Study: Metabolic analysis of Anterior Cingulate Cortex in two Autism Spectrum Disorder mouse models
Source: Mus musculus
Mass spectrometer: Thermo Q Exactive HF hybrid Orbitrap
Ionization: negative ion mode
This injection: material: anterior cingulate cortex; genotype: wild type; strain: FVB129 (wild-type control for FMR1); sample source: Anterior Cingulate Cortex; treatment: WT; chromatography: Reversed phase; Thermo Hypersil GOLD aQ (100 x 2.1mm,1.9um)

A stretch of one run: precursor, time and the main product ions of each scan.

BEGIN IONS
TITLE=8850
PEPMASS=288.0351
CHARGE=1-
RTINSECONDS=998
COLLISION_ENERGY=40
288.0357 100
52.1080 13
105.9673 12
73.7669 11
END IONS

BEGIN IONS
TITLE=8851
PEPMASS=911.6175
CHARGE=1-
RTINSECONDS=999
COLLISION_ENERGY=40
302.2982 100
660.4816 57
66.9006 46
127.0373 41
END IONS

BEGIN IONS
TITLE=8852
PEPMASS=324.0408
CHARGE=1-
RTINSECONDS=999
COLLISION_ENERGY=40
149.1296 100
197.7977 94
53.0440 90
227.2839 89
94.9408 81
END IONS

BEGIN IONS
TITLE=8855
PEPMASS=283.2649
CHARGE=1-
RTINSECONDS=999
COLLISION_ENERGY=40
283.2649 100
283.3418 1
283.1685 1
282.6874 1
END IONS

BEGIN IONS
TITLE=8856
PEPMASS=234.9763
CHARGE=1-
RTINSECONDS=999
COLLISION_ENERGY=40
59.0140 100
148.9392 4
207.9531 4
234.9769 3
103.0020 2
191.9848 2
190.9879 2
89.9261 1
106.9290 1
END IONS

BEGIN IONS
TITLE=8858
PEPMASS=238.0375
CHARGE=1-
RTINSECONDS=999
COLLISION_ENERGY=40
59.0141 100
127.8337 14
88.0919 12
138.9001 12
82.0388 12
END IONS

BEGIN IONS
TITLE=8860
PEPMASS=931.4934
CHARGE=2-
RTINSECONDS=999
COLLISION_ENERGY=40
931.4970 100
1014.3560 30
290.0899 29
302.2899 23
1439.5454 16
254.8138 16
327.4469 15
143.1353 15
1589.0742 14
1008.5387 13
END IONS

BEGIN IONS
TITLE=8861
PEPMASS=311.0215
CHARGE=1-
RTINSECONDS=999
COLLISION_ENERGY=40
302.2823 100
293.0118 59
164.9851 38
162.2071 27
END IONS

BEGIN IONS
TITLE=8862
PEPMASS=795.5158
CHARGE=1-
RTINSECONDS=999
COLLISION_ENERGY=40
302.3065 100
303.2331 88
795.5212 75
281.2488 46
670.5508 39
152.9956 39
78.9594 35
235.8481 34
80.0101 33
183.9125 29
END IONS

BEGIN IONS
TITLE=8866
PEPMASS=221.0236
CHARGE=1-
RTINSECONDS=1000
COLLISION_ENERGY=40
221.0238 100
89.0027 11
177.0168 4
87.0068 3
203.0136 3
88.0060 2
107.0131 1
140.0711 1
163.0922 1
END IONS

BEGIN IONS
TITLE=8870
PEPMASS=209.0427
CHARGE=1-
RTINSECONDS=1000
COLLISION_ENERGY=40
178.9112 100
59.0140 26
153.5348 16
130.6659 15
106.2493 14
56.7383 14
115.3795 13
END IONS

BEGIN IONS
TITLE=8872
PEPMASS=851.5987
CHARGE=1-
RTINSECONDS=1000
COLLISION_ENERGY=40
607.3679 100
302.3108 75
851.5970 54
78.9594 51
661.3906 46
249.9548 39
510.6838 36
183.8333 32
92.9649 31
265.1645 31
END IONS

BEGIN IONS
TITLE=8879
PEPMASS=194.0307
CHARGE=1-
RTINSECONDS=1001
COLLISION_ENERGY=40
130.0178 100
132.0136 71
68.0664 59
120.4123 56
62.3627 55
52.1451 53
53.5921 51
51.3356 49
134.5027 49
62.8821 48
END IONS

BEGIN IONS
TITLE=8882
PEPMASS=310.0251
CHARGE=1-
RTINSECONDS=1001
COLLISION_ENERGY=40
292.0139 100
101.1402 61
118.0898 47
61.1520 41
62.1035 39
END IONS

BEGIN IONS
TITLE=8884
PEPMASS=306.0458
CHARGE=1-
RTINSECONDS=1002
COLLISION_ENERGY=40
174.0243 100
288.0356 93
175.0210 73
306.0442 27
302.2985 24
131.0143 23
130.0177 20
262.0415 13
244.0282 13
218.0309 10
END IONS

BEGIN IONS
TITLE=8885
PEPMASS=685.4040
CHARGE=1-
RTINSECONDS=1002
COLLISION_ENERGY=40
381.1608 100
302.2957 40
625.3792 29
363.1518 29
441.1256 16
365.1315 12
296.3318 11
89.0167 10
129.9029 10
246.1005 10
END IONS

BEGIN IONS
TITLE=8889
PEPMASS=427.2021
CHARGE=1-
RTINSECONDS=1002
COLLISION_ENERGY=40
182.9784 100
168.9635 43
302.2961 36
395.1749 25
194.9585 20
184.1389 19
104.8575 19
123.0920 19
END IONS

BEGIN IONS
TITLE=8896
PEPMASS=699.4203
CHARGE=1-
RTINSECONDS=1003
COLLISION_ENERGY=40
395.1750 100
281.2491 86
255.2338 63
455.1396 61
468.4771 53
140.9919 51
198.8167 48
181.1436 47
198.8983 46
226.7953 43
END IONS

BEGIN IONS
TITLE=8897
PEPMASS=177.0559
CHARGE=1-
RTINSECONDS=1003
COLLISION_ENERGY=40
59.0140 100
118.9248 79
145.0296 71
126.9302 53
94.9808 46
158.9210 41
END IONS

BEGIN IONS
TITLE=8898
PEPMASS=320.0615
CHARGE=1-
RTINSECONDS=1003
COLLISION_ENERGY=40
302.2928 100
302.0516 34
168.9631 21
176.6484 21
END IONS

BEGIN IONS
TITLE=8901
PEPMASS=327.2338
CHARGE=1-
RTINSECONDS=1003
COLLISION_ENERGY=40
302.3000 100
327.2310 85
147.1618 75
206.9514 71
145.0047 70
77.0913 67
END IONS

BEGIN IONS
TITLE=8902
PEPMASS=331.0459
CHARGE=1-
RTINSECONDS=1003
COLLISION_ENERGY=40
313.0344 100
331.0491 96
218.0359 72
322.2444 67
236.2514 58
125.1390 58
END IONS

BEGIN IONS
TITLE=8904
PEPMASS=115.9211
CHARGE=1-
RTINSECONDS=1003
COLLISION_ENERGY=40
115.9210 100
99.9261 40
100.9262 1
99.9057 1
END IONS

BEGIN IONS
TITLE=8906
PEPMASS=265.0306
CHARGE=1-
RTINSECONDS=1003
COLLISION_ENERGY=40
133.0096 100
265.0323 30
131.0138 25
221.0244 23
247.0202 9
96.9607 9
59.0141 5
132.0128 5
173.0321 4
138.1440 4
END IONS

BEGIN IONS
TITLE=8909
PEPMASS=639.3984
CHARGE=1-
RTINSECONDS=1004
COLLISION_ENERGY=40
395.1749 100
363.1508 38
639.3975 29
302.2789 11
153.0552 7
376.9661 7
203.9163 7
91.9896 7
75.0385 6
63.0099 6
END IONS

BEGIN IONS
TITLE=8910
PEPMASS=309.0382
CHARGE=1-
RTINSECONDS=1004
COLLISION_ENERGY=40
302.2950 100
291.0271 89
177.0163 78
209.1765 67
61.0024 58
73.0716 55
208.2473 51
274.9995 48
END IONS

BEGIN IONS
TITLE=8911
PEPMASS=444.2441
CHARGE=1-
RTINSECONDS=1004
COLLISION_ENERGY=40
444.2427 100
302.2775 82
73.0708 32
318.1642 30
80.9646 29
129.8992 29
318.8858 27
142.8855 27
341.9814 26
END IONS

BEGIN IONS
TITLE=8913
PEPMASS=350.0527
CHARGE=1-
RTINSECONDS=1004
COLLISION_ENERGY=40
105.7304 100
225.7570 97
79.6598 97
62.0349 95
149.2656 94
276.8888 87
301.4961 83
54.6886 82
END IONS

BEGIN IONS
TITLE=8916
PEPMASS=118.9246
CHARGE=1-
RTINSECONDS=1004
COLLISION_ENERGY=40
118.9246 100
101.9244 4
99.9265 2
60.9355 1
END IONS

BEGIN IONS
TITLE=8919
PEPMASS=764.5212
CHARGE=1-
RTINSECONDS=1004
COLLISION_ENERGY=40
303.2318 100
227.2031 44
281.2505 41
690.5095 30
255.2348 29
78.9595 21
59.0140 20
95.9599 15
353.1732 15
764.5173 15
END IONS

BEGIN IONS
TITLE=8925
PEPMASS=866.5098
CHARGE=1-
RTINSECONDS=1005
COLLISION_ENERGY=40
327.2314 100
328.2362 85
866.5000 66
78.9591 53
792.5414 36
283.2421 35
152.9962 31
284.2453 31
302.2956 22
END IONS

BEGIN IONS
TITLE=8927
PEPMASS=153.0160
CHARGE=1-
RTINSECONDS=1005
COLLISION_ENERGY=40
133.0097 100
153.0162 21
89.0024 4
78.9595 4
86.9125 2
64.9001 2
END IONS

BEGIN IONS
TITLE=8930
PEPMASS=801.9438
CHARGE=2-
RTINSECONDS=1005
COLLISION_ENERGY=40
878.9980 100
934.3643 47
281.2503 40
152.9971 37
255.2343 35
934.5423 28
335.8524 26
END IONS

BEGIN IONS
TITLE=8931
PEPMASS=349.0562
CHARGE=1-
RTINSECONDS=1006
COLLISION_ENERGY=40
82.0164 100
142.9954 99
122.8503 95
END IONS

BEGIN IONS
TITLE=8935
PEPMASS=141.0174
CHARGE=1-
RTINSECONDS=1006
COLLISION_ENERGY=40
59.0140 100
50.4162 6
99.4998 6
END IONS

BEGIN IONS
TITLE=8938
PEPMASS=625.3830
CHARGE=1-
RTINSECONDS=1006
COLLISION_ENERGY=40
381.1598 100
363.1497 33
625.3801 18
302.2758 10
365.1288 9
210.9572 6
302.3163 6
450.9297 5
289.8827 4
89.9339 4
END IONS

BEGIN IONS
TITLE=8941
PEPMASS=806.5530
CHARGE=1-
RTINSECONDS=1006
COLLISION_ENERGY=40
302.2999 100
255.2344 75
253.2164 33
370.4250 29
249.8326 24
105.0618 24
64.9866 21
END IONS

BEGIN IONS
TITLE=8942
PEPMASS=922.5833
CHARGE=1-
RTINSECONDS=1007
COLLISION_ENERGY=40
141.0170 100
390.8884 22
639.1798 21
88.0120 20
105.9148 20
84.9163 20
658.1239 20
END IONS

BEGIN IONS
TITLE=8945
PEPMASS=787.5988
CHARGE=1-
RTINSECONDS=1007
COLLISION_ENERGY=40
78.9593 100
713.5579 56
168.0432 27
418.4734 9
150.0106 7
753.2468 7
597.0245 7
122.9515 6
68.0480 6
END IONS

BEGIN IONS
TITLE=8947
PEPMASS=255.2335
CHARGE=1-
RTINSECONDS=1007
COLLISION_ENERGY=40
255.2337 100
97.0665 1
END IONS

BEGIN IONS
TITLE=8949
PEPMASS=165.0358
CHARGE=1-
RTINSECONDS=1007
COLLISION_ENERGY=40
145.0298 100
149.0103 18
149.1309 16
73.0747 14
END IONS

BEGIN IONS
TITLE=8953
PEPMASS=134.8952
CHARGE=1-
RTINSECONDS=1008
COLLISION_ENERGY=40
134.8951 100
99.9265 9
120.8900 5
51.0493 4
END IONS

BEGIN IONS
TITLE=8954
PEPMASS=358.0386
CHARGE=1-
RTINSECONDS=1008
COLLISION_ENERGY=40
358.0387 100
314.0327 43
147.0030 24
322.8166 23
63.9221 21
END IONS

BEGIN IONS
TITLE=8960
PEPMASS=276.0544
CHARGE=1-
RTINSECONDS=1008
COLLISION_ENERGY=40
131.0141 100
130.0176 78
276.0540 43
144.0328 35
145.0299 33
232.0472 31
258.0447 12
233.0458 9
244.0272 7
225.7791 5
END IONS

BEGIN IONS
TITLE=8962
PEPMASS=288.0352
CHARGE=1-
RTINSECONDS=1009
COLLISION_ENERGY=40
288.0355 100
240.7742 4
244.0288 4
80.7748 4
54.5678 4
100.4311 4
END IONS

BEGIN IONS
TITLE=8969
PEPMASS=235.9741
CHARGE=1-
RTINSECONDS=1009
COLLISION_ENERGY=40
59.0140 100
191.9844 7
235.9740 5
208.9512 3
60.0174 2
END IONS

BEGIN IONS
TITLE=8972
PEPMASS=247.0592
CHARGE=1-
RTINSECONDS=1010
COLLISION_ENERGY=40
247.0630 100
115.0212 75
142.9252 33
205.5242 21
55.4581 20
62.7479 18
129.4301 18
END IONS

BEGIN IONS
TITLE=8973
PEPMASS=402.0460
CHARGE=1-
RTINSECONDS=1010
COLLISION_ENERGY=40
384.0352 100
402.0449 33
173.1135 30
115.8813 26
END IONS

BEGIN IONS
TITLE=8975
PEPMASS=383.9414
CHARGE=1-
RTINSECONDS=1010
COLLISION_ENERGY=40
59.0141 100
302.2981 43
235.9736 31
207.9786 29
261.9229 27
END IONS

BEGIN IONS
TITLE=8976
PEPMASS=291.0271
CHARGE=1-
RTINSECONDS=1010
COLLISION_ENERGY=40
291.0291 100
145.0293 39
131.0139 37
137.5537 20
146.6345 20
69.4364 19
77.2762 17
62.8725 16
106.2265 16
52.5260 16
END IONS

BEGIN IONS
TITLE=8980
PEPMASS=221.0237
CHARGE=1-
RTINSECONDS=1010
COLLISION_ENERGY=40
221.0236 100
89.0026 12
177.0168 3
87.0066 3
203.0136 2
178.9473 1
107.0132 1
201.0175 1
177.9690 1
160.9373 1
END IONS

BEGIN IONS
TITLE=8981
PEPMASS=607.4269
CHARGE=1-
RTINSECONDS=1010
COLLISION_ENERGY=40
59.0141 100
547.4071 51
303.1811 19
314.1331 11
END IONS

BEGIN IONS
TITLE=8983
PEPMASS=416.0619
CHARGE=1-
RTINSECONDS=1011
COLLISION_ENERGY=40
398.0521 100
130.6288 60
60.1596 57
290.1165 57
107.5900 56
END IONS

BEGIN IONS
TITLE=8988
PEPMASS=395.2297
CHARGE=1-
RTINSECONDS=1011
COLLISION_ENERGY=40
59.0139 100
302.2874 55
347.8681 34
72.1403 28
151.2532 27
74.7881 26
END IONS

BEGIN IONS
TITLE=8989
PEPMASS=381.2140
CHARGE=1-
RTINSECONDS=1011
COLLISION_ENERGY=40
59.0141 100
302.2884 87
362.7863 41
186.9495 39
142.1364 36
END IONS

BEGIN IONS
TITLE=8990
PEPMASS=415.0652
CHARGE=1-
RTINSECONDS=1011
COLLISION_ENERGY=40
397.0538 100
66.4987 49
86.6374 44
91.2296 42
END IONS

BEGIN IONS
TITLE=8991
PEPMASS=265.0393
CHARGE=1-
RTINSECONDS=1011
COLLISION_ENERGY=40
133.0094 100
131.0140 30
221.0237 20
247.0207 9
134.0086 4
132.0123 3
245.0251 3
END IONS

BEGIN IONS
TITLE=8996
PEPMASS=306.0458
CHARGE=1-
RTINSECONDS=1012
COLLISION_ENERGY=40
288.0354 100
174.0244 97
175.0208 79
131.0139 27
306.0453 26
130.0176 17
244.0277 13
262.0409 11
289.0335 6
218.0311 6
END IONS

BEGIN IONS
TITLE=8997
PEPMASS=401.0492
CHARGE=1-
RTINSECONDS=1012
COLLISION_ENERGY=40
383.0389 100
401.0517 56
302.2756 31
302.3092 26
55.9292 24
181.0518 23
92.9122 21
END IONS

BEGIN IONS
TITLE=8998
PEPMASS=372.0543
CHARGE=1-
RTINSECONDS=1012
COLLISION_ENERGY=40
372.0550 100
302.2867 79
328.0485 23
153.8401 22
233.1147 19
270.1722 18
END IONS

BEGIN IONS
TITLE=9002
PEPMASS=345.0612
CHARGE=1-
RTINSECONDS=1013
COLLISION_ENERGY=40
345.0593 100
75.3264 86
136.9280 82
74.0685 81
55.2196 78
82.4424 77
95.6591 72
END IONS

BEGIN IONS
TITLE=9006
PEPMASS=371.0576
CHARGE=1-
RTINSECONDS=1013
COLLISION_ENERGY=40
371.0591 100
327.0532 54
59.0140 49
284.7509 31
168.1409 29
328.3721 28
100.0659 26
END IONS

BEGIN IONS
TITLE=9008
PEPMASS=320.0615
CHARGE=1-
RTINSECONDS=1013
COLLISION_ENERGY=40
302.0504 100
189.0371 91
174.0247 86
288.0345 72
175.0213 72
188.0409 52
131.0142 44
320.0609 43
286.3297 28
129.9077 27
END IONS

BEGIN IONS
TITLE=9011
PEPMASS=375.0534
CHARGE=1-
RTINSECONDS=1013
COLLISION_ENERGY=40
357.0426 100
111.4518 65
367.0578 59
244.8130 57
97.7935 56
122.2938 51
94.3516 51
95.7967 51
END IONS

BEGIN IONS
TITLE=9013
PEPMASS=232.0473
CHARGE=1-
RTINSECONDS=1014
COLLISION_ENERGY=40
232.0473 100
87.0069 7
59.0140 2
143.9251 2
86.0102 2
187.9386 2
142.9252 1
190.0816 1
52.9428 1
130.0176 1
END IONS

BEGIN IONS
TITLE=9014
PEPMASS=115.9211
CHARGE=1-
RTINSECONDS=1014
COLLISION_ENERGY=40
115.9211 100
99.9262 40
100.9263 1
END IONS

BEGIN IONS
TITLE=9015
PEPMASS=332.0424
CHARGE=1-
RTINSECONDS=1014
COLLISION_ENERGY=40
332.0420 100
314.0318 81
288.0364 47
302.2942 13
200.0227 12
162.0773 9
107.8455 8
274.0148 8
229.8721 8
109.0903 7
END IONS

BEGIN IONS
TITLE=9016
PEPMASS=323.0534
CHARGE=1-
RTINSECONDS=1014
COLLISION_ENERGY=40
302.3091 100
302.2720 83
131.1479 52
175.0230 50
67.9325 39
246.7623 37
END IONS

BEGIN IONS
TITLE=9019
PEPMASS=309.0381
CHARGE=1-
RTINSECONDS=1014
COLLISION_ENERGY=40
291.0288 100
177.0156 100
175.0214 36
133.0092 35
309.0397 24
289.0338 24
149.1245 20
201.8838 17
END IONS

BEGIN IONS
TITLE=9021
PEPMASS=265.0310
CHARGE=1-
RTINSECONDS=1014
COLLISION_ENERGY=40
133.0094 100
265.0323 28
131.0140 23
221.0234 21
247.0192 8
245.0242 5
132.0132 3
134.0085 2
122.8406 2
53.0139 1
END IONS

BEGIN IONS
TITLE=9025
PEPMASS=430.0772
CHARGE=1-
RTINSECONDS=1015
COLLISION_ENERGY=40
82.8720 100
117.8932 97
93.2796 91
186.5411 89
163.1498 87
END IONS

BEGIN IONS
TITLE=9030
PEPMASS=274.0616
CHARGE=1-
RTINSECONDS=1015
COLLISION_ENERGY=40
130.0173 100
129.0212 81
274.0619 43
144.0334 42
143.0372 34
231.0515 26
230.0549 24
131.0145 19
256.0527 16
128.0237 16
END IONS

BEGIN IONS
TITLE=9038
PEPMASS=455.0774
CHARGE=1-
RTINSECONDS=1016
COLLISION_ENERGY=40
455.0771 100
104.8765 49
227.8034 43
316.3208 42
302.2922 41
86.8952 41
66.0454 41
128.9608 40
62.0244 38
END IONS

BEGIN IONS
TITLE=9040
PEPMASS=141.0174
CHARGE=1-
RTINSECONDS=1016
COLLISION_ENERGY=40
59.0140 100
95.5030 3
87.3445 3
61.9427 3
57.4843 3
52.6234 2
89.9199 2
63.7876 2
END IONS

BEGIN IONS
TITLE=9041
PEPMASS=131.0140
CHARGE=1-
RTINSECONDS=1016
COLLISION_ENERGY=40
131.0142 100
115.9212 12
52.9254 6
80.9853 6
END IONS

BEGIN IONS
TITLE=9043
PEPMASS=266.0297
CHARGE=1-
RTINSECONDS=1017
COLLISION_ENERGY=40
133.0096 100
135.0050 75
132.0135 69
134.0088 64
74.0263 41
END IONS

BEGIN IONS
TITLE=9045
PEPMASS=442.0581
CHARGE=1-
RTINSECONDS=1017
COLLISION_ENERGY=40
442.0563 100
60.6651 33
69.1626 32
80.7071 32
116.9030 31
END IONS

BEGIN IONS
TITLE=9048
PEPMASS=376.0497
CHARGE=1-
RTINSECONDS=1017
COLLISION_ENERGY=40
358.0390 100
302.2929 82
244.7658 46
245.0258 40
63.9244 32
END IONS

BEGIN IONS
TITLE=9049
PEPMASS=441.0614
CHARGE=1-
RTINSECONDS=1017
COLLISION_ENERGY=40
441.0611 100
57.0331 39
395.0422 37
369.9067 36
271.0468 34
412.7283 32
END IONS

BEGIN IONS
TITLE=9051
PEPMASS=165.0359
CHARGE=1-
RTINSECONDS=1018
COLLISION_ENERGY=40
145.0298 100
54.8327 9
100.4244 9
102.1143 9
131.3343 8
152.7119 8
END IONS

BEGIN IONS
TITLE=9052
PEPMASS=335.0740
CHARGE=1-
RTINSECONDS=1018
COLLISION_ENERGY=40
315.0314 100
317.0264 99
59.8926 76
302.7266 70
205.2161 68
146.8307 68
END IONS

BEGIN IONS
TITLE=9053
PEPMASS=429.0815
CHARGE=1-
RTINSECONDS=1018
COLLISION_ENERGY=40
114.1706 100
230.3050 96
244.4689 96
62.3608 94
78.0927 87
55.6336 85
60.2472 83
110.4386 83
END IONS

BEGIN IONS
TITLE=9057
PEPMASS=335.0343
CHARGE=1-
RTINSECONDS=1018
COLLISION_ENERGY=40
335.0328 100
66.0591 70
317.0253 67
73.0024 62
END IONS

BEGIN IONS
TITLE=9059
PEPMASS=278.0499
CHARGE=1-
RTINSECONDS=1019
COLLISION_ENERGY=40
132.0134 100
133.0097 87
278.0516 55
147.0249 20
130.0174 17
146.0294 15
131.0141 15
145.0299 14
234.0426 14
230.7432 12
END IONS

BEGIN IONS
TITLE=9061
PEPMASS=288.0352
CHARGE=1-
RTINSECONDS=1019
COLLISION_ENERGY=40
288.0357 100
244.0304 3
98.8610 2
95.9937 2
132.1328 2
END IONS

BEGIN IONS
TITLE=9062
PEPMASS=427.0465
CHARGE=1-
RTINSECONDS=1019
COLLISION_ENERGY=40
427.0434 100
397.9828 36
327.1186 35
126.0352 34
END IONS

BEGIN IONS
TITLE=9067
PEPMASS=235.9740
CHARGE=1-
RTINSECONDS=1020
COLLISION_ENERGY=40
59.0140 100
191.9846 8
235.9743 4
208.9509 3
60.0176 2
END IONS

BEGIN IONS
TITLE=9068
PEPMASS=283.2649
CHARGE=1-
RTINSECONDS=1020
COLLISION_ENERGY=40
283.2651 100
70.8154 1
END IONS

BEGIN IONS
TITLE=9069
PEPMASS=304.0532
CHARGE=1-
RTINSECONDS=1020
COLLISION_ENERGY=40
173.0282 100
174.0246 95
286.0430 90
287.0392 46
304.0508 43
130.0177 21
129.0213 15
172.0316 14
175.0219 13
131.0143 12
END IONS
